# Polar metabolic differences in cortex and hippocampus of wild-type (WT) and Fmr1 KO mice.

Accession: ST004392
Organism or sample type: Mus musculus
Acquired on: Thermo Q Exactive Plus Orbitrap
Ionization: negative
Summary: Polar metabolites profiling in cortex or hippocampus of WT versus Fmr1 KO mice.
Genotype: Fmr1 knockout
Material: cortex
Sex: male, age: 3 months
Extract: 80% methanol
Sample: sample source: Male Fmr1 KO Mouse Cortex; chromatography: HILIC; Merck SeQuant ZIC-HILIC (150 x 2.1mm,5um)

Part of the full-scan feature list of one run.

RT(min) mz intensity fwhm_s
9.77 261.038 9.0e4 20
9.77 404.053 7.5e4 20
9.77 132.997 7.5e4 6
9.77 129.038 7.4e4 6
9.77 91.028 7.3e4 20
9.77 319.036 7.2e4 20
9.77 224.033 6.5e4 14
9.77 201.113 4.0e4 19
9.77 280.036 4.0e4 4
9.77 228.062 3.3e4 17
9.78 316.869 3.7e5 13
9.78 298.859 1.1e5 13
9.78 488.878 8.0e4 13
9.80 390.900 2.8e5 17
9.80 133.008 2.5e5 7
9.80 266.088 1.8e5 18
9.80 118.950 1.2e5 24
9.80 634.746 1.1e5 7
9.80 364.065 1.0e5 14
9.80 133.028 7.7e4 11
9.80 232.902 5.7e4 18
9.80 380.945 4.9e4 13
9.80 526.824 3.8e4 11
9.80 330.870 3.8e4 14
9.80 641.007 4.1e4 19
9.82 231.098 1.1e5 20
9.82 543.030 5.5e4 17
9.82 534.805 4.9e4 14
9.82 586.855 4.0e4 13
9.82 173.117 3.8e4 6
9.82 110.999 3.3e4 7
9.82 412.870 9.3e4 17
9.82 387.117 6.1e4 20
9.82 652.757 5.7e4 14
9.84 72.992 2.1e5 7
9.84 610.800 1.6e5 10
9.84 412.883 1.4e5 19
9.84 96.937 1.3e5 7
9.84 436.828 1.2e5 13
9.84 103.002 9.7e4 21
9.84 478.922 7.0e4 12
9.84 230.991 6.3e4 14
9.84 554.779 5.4e4 13
9.84 322.984 4.1e4 4
9.84 428.846 3.9e4 16
9.84 225.007 3.7e4 6
9.84 114.018 3.6e4 6
9.84 250.145 3.4e4 17
9.84 510.861 3.4e4 9
9.85 435.119 3.8e5 24
9.87 116.006 3.8e5 17
9.87 145.061 2.4e5 6
9.87 132.997 1.0e5 13
9.87 333.027 6.1e4 14
9.87 723.913 5.7e4 10
9.87 222.022 3.3e4 5
9.89 136.948 9.0e4 29
9.89 152.926 7.3e4 16
9.89 165.018 6.3e4 13
9.89 213.078 5.3e4 9
9.89 127.050 5.2e4 7
9.89 91.029 4.4e4 6
9.89 216.916 4.3e4 7
9.89 295.228 3.5e4 70
9.89 274.025 3.5e5 11
9.89 258.182 4.1e4 6
9.91 117.007 8.9e4 19
9.91 625.934 8.6e4 16
9.91 409.146 8.1e4 13
9.91 210.007 8.0e4 23
9.91 213.185 7.0e4 16
9.91 186.113 4.2e4 7
9.91 260.125 4.0e4 14
9.91 395.130 3.7e4 9
9.91 462.103 3.4e4 11
9.91 662.989 3.3e4 14
9.92 603.966 3.7e4 19
9.94 351.038 5.6e4 14
9.94 263.976 5.5e4 5
9.94 110.035 4.1e4 10
9.94 290.982 1.6e5 7
9.94 277.026 3.8e4 11
9.94 506.027 3.4e4 19
9.96 261.028 2.9e5 21
9.96 237.980 1.4e5 7
9.96 225.061 1.2e5 19
9.96 334.063 1.1e5 21
9.96 423.162 8.7e4 13
9.96 164.071 6.3e4 7
9.96 185.118 5.4e4 10
9.96 474.813 5.2e4 27
9.96 154.061 5.0e4 21
9.96 259.013 4.2e4 11
9.96 489.042 3.6e4 11
9.96 93.016 3.3e4 9
9.96 517.946 3.2e4 10
9.97 308.992 9.1e4 10
9.97 253.998 4.4e4 20
9.99 296.978 2.2e5 10
9.99 133.030 1.6e5 6
